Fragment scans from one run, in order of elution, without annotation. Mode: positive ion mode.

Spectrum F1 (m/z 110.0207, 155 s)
82.9956	19
87.0059	43
88.0065	16
95.0068	23
96.0088	100
99.0119	24
105.0044	17
105.0130	23

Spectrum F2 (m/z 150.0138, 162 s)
84.9590	43
106.0267	21
126.9909	10
132.0006	84
134.1010	28
150.0168	100

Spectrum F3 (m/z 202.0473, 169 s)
124.0385	7
127.0561	6
130.0090	6
134.0990	7
139.0019	5
140.9823	6
165.0510	9
172.9614	7
178.9795	14
202.0506	100

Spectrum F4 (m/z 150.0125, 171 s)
113.9847	15
121.0645	9
122.0200	23
126.9992	15
127.0342	15
127.9883	12
131.9991	17
139.0283	15
147.0460	13
150.0130	100

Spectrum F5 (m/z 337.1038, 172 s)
132.9695	9
165.0254	10
190.9805	10
203.0555	9
209.0082	13
228.0550	13
239.0637	12
254.0293	10
256.1316	9
337.1049	100

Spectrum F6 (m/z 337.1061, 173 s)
143.0208	7
173.1003	7
224.0232	8
228.0570	10
241.0396	8
272.0462	9
296.0574	9
320.9872	8
335.2231	7
337.1022	100

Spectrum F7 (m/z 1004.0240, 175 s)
603.7776	5
729.7706	5
765.3581	4
803.4750	4
837.8276	4
840.8863	4
943.9071	11
943.9936	100
945.0038	15
945.9861	7

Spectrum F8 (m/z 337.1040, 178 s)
107.0695	14
206.1164	11
248.9811	11
252.0366	10
267.0061	11
275.0404	10
296.9943	12
302.1196	10
330.0018	12
337.1026	100

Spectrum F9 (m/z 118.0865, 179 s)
96.9935	7
116.0434	10
118.0855	100

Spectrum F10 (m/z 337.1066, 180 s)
164.0735	7
190.9993	8
206.1136	11
210.0374	6
233.0128	16
262.8611	8
315.9640	5
335.0742	5
335.1573	7
337.1034	100

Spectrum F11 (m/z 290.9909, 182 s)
106.0364	15
132.9607	11
153.0583	12
177.0272	9
211.0323	58
218.9685	11
230.0538	16
231.9832	9
268.9861	9
290.9942	100

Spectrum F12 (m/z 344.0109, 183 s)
205.0133	21
212.9795	16
220.9904	38
223.0290	60
238.9959	34
241.0371	54
295.0304	17
320.9934	100
322.0137	19
336.9661	40

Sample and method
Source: Mus musculus
MS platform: Bruker impact HD (Q-TOF)
Preparation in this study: Untargeted LC-MS/MS on a Bruker impact HD Q-TOF of extracts from maternal and fetal tissues, serum, urine, feces and cecal content.
Material: urine
Time: embryonic day 17.5
Title: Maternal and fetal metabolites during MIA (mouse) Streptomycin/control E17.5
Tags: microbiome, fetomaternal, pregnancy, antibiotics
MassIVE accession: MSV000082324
